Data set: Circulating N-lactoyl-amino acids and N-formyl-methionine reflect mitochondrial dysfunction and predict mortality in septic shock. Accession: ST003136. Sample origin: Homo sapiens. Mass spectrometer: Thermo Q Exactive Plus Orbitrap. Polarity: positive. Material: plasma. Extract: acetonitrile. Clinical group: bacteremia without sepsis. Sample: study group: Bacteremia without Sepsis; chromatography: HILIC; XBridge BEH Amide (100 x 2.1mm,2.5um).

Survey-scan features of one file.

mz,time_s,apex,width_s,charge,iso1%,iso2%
115.075,266,1.8e5,6,-,-,-
173.129,266,1.4e5,6,-,-,-
297.106,266,1.4e5,6,-,-,-
158.081,266,1.2e5,7,-,-,-
171.113,266,1.2e5,7,-,-,-
408.180,266,1.1e5,8,-,-,-
197.078,266,1.1e5,5,-,-,-
259.069,266,9.8e4,6,-,-,-
289.176,266,9.6e4,5,-,-,-
382.071,266,9.1e4,8,-,-,-
265.056,266,7.8e4,7,-,-,-
236.022,266,7.0e4,5,-,-,-
259.048,266,6.8e4,5,-,-,-
135.081,266,5.5e4,18,-,-,-
304.154,266,4.8e4,5,-,-,-
468.237,266,4.7e4,6,-,-,-
172.083,266,4.5e4,5,-,-,-
112.076,266,4.5e4,11,-,-,-
154.061,266,4.4e4,16,-,-,-
197.001,266,4.3e4,12,-,-,-
75.031,266,4.3e4,7,-,-,-
133.099,267,7.3e5,5,1,8,-
428.218,267,6.5e5,14,1,20,-
353.192,267,3.4e5,8,1,17,-
102.091,267,3.4e5,74,-,-,-
370.085,267,2.9e5,7,-,-,-
80.948,267,2.8e5,24,-,-,-
392.067,267,2.7e5,7,-,-,-
329.142,267,2.6e5,5,-,-,-
152.069,267,2.3e5,10,-,-,-
172.097,267,1.8e5,6,-,-,-
181.053,267,1.7e5,6,-,-,-
275.124,267,1.7e5,6,-,-,-
156.065,267,1.7e5,5,-,-,-
234.024,267,1.2e5,8,-,-,-
82.065,267,1.2e5,7,-,-,-
307.122,267,9.4e4,11,-,-,-
127.050,267,9.1e4,6,-,-,-
218.092,267,8.5e4,24,-,-,-
124.076,267,7.5e4,16,-,-,-
70.073,267,6.8e4,6,-,-,-
279.004,267,6.6e4,6,-,-,-
195.121,267,6.4e4,44,-,-,-
361.149,267,6.4e4,11,-,-,-
392.095,267,6.2e4,5,-,-,-
162.112,267,5.7e4,24,-,-,-
495.237,267,5.3e4,5,-,-,-
424.200,267,5.2e4,5,-,-,-
127.087,267,5.1e4,18,-,-,-
136.062,267,5.1e4,20,-,-,-
96.922,267,5.1e4,20,-,-,-
178.036,267,4.9e4,17,-,-,-
442.135,268,1.0e5,5,-,-,-
324.080,268,9.4e4,8,-,-,-
132.124,268,7.3e4,5,-,-,-
73.076,268,7.2e4,32,-,-,-
470.217,268,4.7e4,6,-,-,-
204.087,270,1.1e6,10,1,10,-
222.097,270,6.8e5,11,1,10,10
74.096,270,4.9e5,14,-,-,-
129.102,270,4.6e5,7,-,-,-
206.040,270,3.8e5,5,-,-,-
186.076,270,3.8e5,10,-,-,-
138.055,270,3.3e5,8,1,10,30
162.076,270,2.2e5,6,-,-,-
128.954,270,2.0e5,6,-,-,-
192.123,270,1.8e5,7,-,-,-
347.095,270,1.6e5,7,-,-,-
120.066,270,1.1e5,5,-,-,-
302.038,270,5.9e4,6,-,-,-
175.058,271,1.2e6,5,-,-,-
277.176,271,3.5e5,5,-,-,-
230.139,271,3.4e5,6,-,-,-
104.992,271,3.4e5,20,-,-,-
199.001,271,2.8e5,72,-,-,-
148.114,271,2.6e5,10,-,-,-
465.169,271,1.6e5,5,-,-,-
120.102,271,1.5e5,6,-,-,-
184.058,271,1.3e5,5,-,-,-
126.055,271,1.3e5,17,-,-,-
295.086,271,9.6e4,6,-,-,-
284.020,271,9.6e4,6,-,-,-
187.058,271,9.2e4,5,-,-,-
592.368,271,8.9e4,6,-,-,-
263.056,271,8.0e4,8,-,-,-
198.087,271,6.7e4,7,-,-,-
288.087,271,6.0e4,20,-,-,-
321.078,271,5.7e4,5,-,-,-
386.124,271,5.6e4,5,-,-,-
154.047,272,1.2e6,5,-,-,-
105.104,272,6.1e5,6,1,8,-
262.038,272,4.7e5,10,-,-,-
87.063,272,3.9e5,5,-,-,-
128.071,272,3.8e5,6,-,-,-
331.040,272,3.7e5,5,-,-,-
306.002,272,3.0e5,7,-,-,-
359.124,272,2.3e5,10,-,-,-
184.037,272,2.2e5,5,-,-,-
371.148,272,2.2e5,5,-,-,-
158.118,272,1.5e5,10,-,-,-
190.045,272,1.3e5,5,-,-,-
72.044,272,1.2e5,10,-,-,-
251.981,272,1.1e5,5,-,-,-
279.031,272,8.8e4,5,-,-,-
159.065,272,6.5e4,7,-,-,-
383.131,272,6.0e4,8,-,-,-
147.117,272,5.7e4,7,-,-,-
334.137,272,4.9e4,5,-,-,-
350.110,272,4.4e4,5,-,-,-
148.043,273,7.1e5,6,-,-,-
144.066,273,6.8e5,6,-,-,-
151.058,273,6.8e5,6,-,-,-
87.026,273,6.2e5,6,-,-,-
85.028,273,5.3e5,5,-,-,-
162.014,273,4.9e5,5,-,-,-
365.055,273,3.6e5,5,-,-,-
102.037,273,3.5e5,6,-,-,-
243.183,273,3.3e5,5,-,-,-
350.121,273,3.3e5,5,-,-,-
151.055,273,3.1e5,6,-,-,-
203.053,273,2.9e5,6,-,-,-
134.031,273,2.3e5,6,-,-,-
90.055,273,2.3e5,7,-,-,-
295.132,273,2.1e5,5,-,-,-
243.139,273,2.0e5,5,-,-,-
240.121,273,1.9e5,5,-,-,-
433.071,273,1.7e5,5,-,-,-
430.161,273,1.6e5,32,-,-,-
166.053,273,1.6e5,5,-,-,-
189.123,273,1.5e5,10,-,-,-
457.161,273,1.3e5,6,-,-,-
245.180,273,1.3e5,5,-,-,-
222.155,273,1.2e5,4,-,-,-
105.037,273,1.1e5,5,-,-,-
105.000,273,1.0e5,5,-,-,-
98.060,273,9.4e4,12,-,-,-
175.071,273,8.8e4,8,-,-,-
74.024,273,8.3e4,7,-,-,-
85.011,273,7.2e4,6,-,-,-
157.975,273,6.3e4,24,-,-,-
104.689,273,5.9e4,17,-,-,-
375.098,273,5.7e4,17,-,-,-
103.530,273,5.6e4,5,-,-,-
446.136,273,4.4e4,18,-,-,-
246.095,274,7.4e5,4,-,-,-
220.151,274,9.8e4,5,-,-,-
105.052,274,8.7e4,5,-,-,-
118.033,274,5.7e4,8,-,-,-
390.009,276,9.6e5,6,1,19,16
561.073,276,6.0e5,5,1,29,40
440.006,276,5.6e5,5,-,-,-
433.999,276,4.9e5,10,1,16,17
674.147,276,2.1e5,6,-,-,-
511.101,276,2.1e5,6,1,42,-
163.053,276,1.6e5,5,-,-,-
195.113,276,1.5e5,6,-,-,-
455.981,276,1.4e5,8,-,-,-
532.595,276,1.3e5,8,2,84,-
392.045,276,1.2e5,8,-,-,-
485.123,276,9.0e4,10,-,-,-
811.164,276,8.3e4,8,-,-,-
563.351,276,7.9e4,12,-,-,-
263.041,276,7.9e4,7,-,-,-
125.004,277,6.1e5,7,-,-,-
503.615,277,6.1e5,10,-,-,-
224.116,277,5.7e5,5,-,-,-
126.012,277,5.2e5,7,-,-,-
156.023,277,4.2e5,7,-,-,-
414.300,277,4.2e5,5,1,18,-
258.024,277,4.0e5,7,-,-,-
324.058,277,3.8e5,6,-,-,-
167.027,277,3.4e5,6,-,-,-
625.369,277,3.4e5,6,1,44,-
227.005,277,3.1e5,7,-,-,-
368.048,277,2.3e5,5,-,-,-
217.118,277,2.2e5,11,-,-,-
675.162,277,2.2e5,4,-,-,-
120.281,277,1.8e5,6,-,-,-
183.033,277,1.8e5,6,-,-,-
243.065,277,1.8e5,7,-,-,-
85.088,277,1.5e5,8,-,-,-
182.025,277,1.4e5,5,-,-,-
854.161,277,1.4e5,4,-,-,-
700.631,277,1.2e5,6,-,-,-
725.080,277,1.2e5,6,-,-,-
143.082,277,7.7e4,15,-,-,-
356.133,277,5.1e4,6,-,-,-
743.177,278,1.2e6,7,2,67,-
598.211,278,9.2e5,5,1,25,-
983.240,278,7.9e5,5,1,56,23
491.114,278,6.0e5,6,1,25,-
961.257,278,5.6e5,5,1,49,28
732.185,278,4.7e5,5,2,74,-
118.076,278,2.9e5,7,-,-,-
184.528,278,1.9e5,6,-,-,-
983.741,278,1.9e5,5,-,-,-
335.218,278,1.8e5,5,-,-,-
104.143,278,1.6e5,13,-,-,-
156.011,278,1.6e5,7,-,-,-
352.053,278,1.5e5,7,-,-,-
112.021,278,1.3e5,7,-,-,-
140.999,278,1.2e5,7,-,-,-
701.632,278,1.1e5,5,-,-,-
481.490,278,8.5e4,6,-,-,-
463.805,278,7.2e4,6,-,-,-
145.105,279,1.2e6,5,1,6,-
156.042,279,9.7e5,6,-,-,-
283.163,279,8.5e5,5,-,-,-
247.202,279,7.8e5,6,1,13,-
273.121,279,7.4e5,5,-,-,-
338.236,279,2.1e5,5,-,-,-
260.149,279,1.9e5,5,-,-,-
772.155,279,1.8e5,6,2,100,-
751.664,279,1.5e5,5,-,-,-
471.560,279,1.1e5,7,-,-,-
585.117,279,1.0e5,6,-,-,-
158.040,279,6.4e4,5,-,-,-
380.256,279,5.2e4,10,-,-,-
184.046,279,4.8e4,10,-,-,-
100.039,279,4.7e4,30,-,-,-
87.046,279,4.5e4,7,-,-,-
392.287,279,4.3e4,37,-,-,-
328.139,280,6.1e5,10,-,-,-
334.159,280,3.5e5,8,-,-,-
317.207,280,2.1e5,4,-,-,-
532.094,280,2.0e5,8,-,-,-
525.096,280,1.0e5,7,-,-,-
199.180,280,6.6e4,50,-,-,-
367.150,280,5.5e4,14,-,-,-
201.984,281,3.2e5,6,-,-,-
177.135,281,2.7e5,6,-,-,-
129.102,281,2.1e5,6,-,-,-
281.198,281,2.0e5,6,2,32,-
845.687,281,1.5e5,5,-,-,-
145.099,281,8.4e4,7,-,-,-
443.201,281,8.2e4,15,-,-,-
92.037,281,6.7e4,32,-,-,-
135.080,281,6.6e4,21,-,-,-
202.155,283,6.4e5,6,-,-,-
80.948,283,5.4e4,9,-,-,-
708.135,284,8.3e5,6,1,27,8
178.086,284,5.4e5,5,-,-,-
605.624,284,4.4e5,6,2,49,-
118.123,284,3.1e5,9,-,-,-
708.636,284,2.4e5,5,2,95,-
98.096,284,1.8e5,6,-,-,-
623.045,284,1.1e5,6,-,-,-
271.075,284,6.9e4,5,-,-,-
97.040,284,6.8e4,49,-,-,-
326.087,284,6.0e4,8,-,-,-
389.132,284,4.6e4,5,-,-,-
91.054,285,7.5e5,4,1,9,-
244.079,285,7.2e5,15,1,10,-
134.118,285,7.1e5,4,1,11,-
94.065,285,5.6e5,6,-,-,-
258.109,285,5.3e5,6,-,-,-
126.066,285,4.2e5,6,-,-,-
200.128,285,3.9e5,11,1,15,-
350.121,285,3.8e5,10,1,20,-
172.083,285,2.0e5,6,-,-,-
356.142,285,1.9e5,8,-,-,-
259.069,285,1.6e5,6,-,-,-
686.154,285,1.6e5,8,-,-,-
293.056,285,1.6e5,7,-,-,-
913.156,285,1.5e5,6,-,-,-
260.053,285,1.2e5,15,-,-,-
251.196,285,8.6e4,5,-,-,-
147.118,285,6.7e4,6,-,-,-
366.095,285,6.0e4,6,-,-,-
146.980,285,6.0e4,13,-,-,-
370.051,285,5.3e4,6,-,-,-
136.062,285,4.7e4,7,-,-,-
380.095,286,7.0e5,6,1,17,-
105.104,286,5.4e5,10,-,-,-
226.045,286,5.1e5,7,-,-,-
427.024,286,4.7e5,7,-,-,-
375.139,286,3.2e5,6,-,-,-
539.187,286,2.9e5,5,-,-,-
183.079,286,2.8e5,6,-,-,-
148.114,286,2.5e5,7,-,-,-
396.069,286,1.9e5,6,-,-,-
402.077,286,1.9e5,5,-,-,-
201.160,286,1.5e5,6,-,-,-
306.030,286,1.3e5,6,-,-,-
449.005,286,1.2e5,6,-,-,-
103.054,286,1.1e5,8,-,-,-
194.102,286,1.0e5,12,-,-,-
185.005,286,8.2e4,6,-,-,-
220.037,286,8.0e4,6,-,-,-
323.000,286,7.9e4,12,-,-,-
416.166,286,7.7e4,6,-,-,-
109.065,286,6.4e4,5,-,-,-
815.084,286,6.2e4,6,-,-,-
115.087,286,5.7e4,11,-,-,-
214.090,286,5.2e4,33,-,-,-
365.047,286,4.3e4,6,-,-,-
204.063,287,7.8e5,6,-,-,-
95.049,287,6.7e5,6,-,-,-
228.010,287,6.1e5,8,-,-,-
307.026,287,4.2e5,7,-,-,-
433.031,287,4.0e5,7,-,-,-
348.069,287,4.0e5,8,-,-,-
118.065,287,3.5e5,6,-,-,-
799.110,287,3.5e5,6,1,27,-
286.128,287,3.2e5,5,-,-,-
349.073,287,2.8e5,6,-,-,-
121.065,287,2.6e5,6,-,-,-
107.049,287,1.6e5,7,-,-,-
137.060,287,1.5e5,5,-,-,-
243.984,287,1.5e5,8,-,-,-
200.997,287,1.1e5,58,-,-,-
638.052,287,1.1e5,6,-,-,-
132.044,287,1.0e5,7,-,-,-
191.118,287,1.0e5,8,-,-,-
495.075,287,1.0e5,8,-,-,-
351.062,287,9.7e4,6,-,-,-
843.073,287,9.0e4,7,-,-,-
616.070,287,9.0e4,6,-,-,-
194.045,287,8.2e4,7,-,-,-
134.060,287,8.0e4,6,-,-,-
334.186,287,5.0e4,6,-,-,-
158.067,289,1.2e6,5,-,-,-
241.079,289,4.5e5,5,-,-,-
407.076,289,3.7e5,8,-,-,-
246.108,289,3.7e5,6,-,-,-
390.105,289,3.4e5,7,-,-,-
442.197,289,3.2e5,14,-,-,-
408.074,289,2.9e5,7,1,15,-
196.108,289,2.3e5,7,-,-,-
219.098,289,1.8e5,6,-,-,-
246.095,289,1.6e5,7,-,-,-
159.113,289,1.6e5,13,-,-,-
187.108,289,1.6e5,9,-,-,-
319.107,289,1.4e5,14,-,-,-
90.091,289,1.4e5,8,-,-,-
613.095,289,1.1e5,5,-,-,-
101.071,289,9.8e4,8,-,-,-
406.079,289,9.6e4,7,-,-,-
104.121,289,9.5e4,20,-,-,-
192.038,289,9.2e4,6,-,-,-
260.160,289,9.0e4,9,-,-,-
413.083,289,8.3e4,6,-,-,-
104.123,289,7.1e4,8,-,-,-
189.019,289,6.5e4,6,-,-,-
170.056,289,5.3e4,6,-,-,-
288.088,289,4.9e4,7,-,-,-
509.177,290,8.8e5,7,1,26,8
372.066,290,7.0e5,5,-,-,-
245.948,290,3.8e5,5,-,-,-
144.009,290,1.8e5,6,-,-,-
223.966,290,1.7e5,6,-,-,-
170.092,290,1.0e5,15,-,-,-
281.030,290,8.2e4,6,-,-,-
555.106,290,7.0e4,5,-,-,-
188.092,290,4.5e4,14,-,-,-
386.156,291,1.1e6,7,1,18,-
328.103,291,6.8e5,8,1,16,-
80.050,291,5.4e5,18,-,-,-
136.043,291,2.8e5,8,-,-,-
169.058,291,1.9e5,7,-,-,-
175.071,291,1.9e5,7,-,-,-
147.076,291,1.8e5,12,-,-,-
212.114,291,1.8e5,5,-,-,-
103.087,291,1.6e5,8,-,-,-
337.109,291,1.1e5,11,-,-,-
170.079,291,7.3e4,6,-,-,-
387.150,291,7.1e4,6,-,-,-
157.061,291,5.6e4,14,-,-,-
133.097,291,5.2e4,7,-,-,-
188.103,292,1.0e6,7,1,9,17
74.024,292,4.9e5,7,-,-,-
201.984,292,4.4e5,9,-,-,-
129.066,292,4.3e5,14,-,-,-
475.192,292,4.1e5,5,-,-,-
162.050,292,3.6e5,11,-,-,-
497.081,292,3.4e5,5,-,-,-
485.162,292,2.6e5,5,-,-,-
319.063,292,2.5e5,5,-,-,-
155.081,292,2.3e5,7,-,-,-
251.095,292,1.8e5,7,-,-,-
157.097,292,1.8e5,6,-,-,-
96.081,292,1.4e5,6,-,-,-
245.074,292,1.3e5,7,-,-,-
222.097,292,1.2e5,6,-,-,-
307.096,292,1.0e5,5,-,-,-
156.077,292,9.1e4,15,-,-,-
473.994,292,8.1e4,6,-,-,-
408.179,292,6.8e4,11,-,-,-
181.046,292,6.7e4,9,-,-,-
180.045,292,4.9e4,8,-,-,-
212.103,293,7.8e5,6,-,-,-
237.087,293,4.4e5,7,-,-,-
218.150,293,4.0e5,6,-,-,-
98.035,293,2.6e5,8,-,-,-
149.107,293,2.2e5,8,-,-,-
315.105,293,2.1e5,6,-,-,-
315.127,293,1.9e5,5,-,-,-
115.061,293,1.9e5,8,-,-,-
309.138,293,1.7e5,8,-,-,-
453.117,293,1.6e5,5,-,-,-
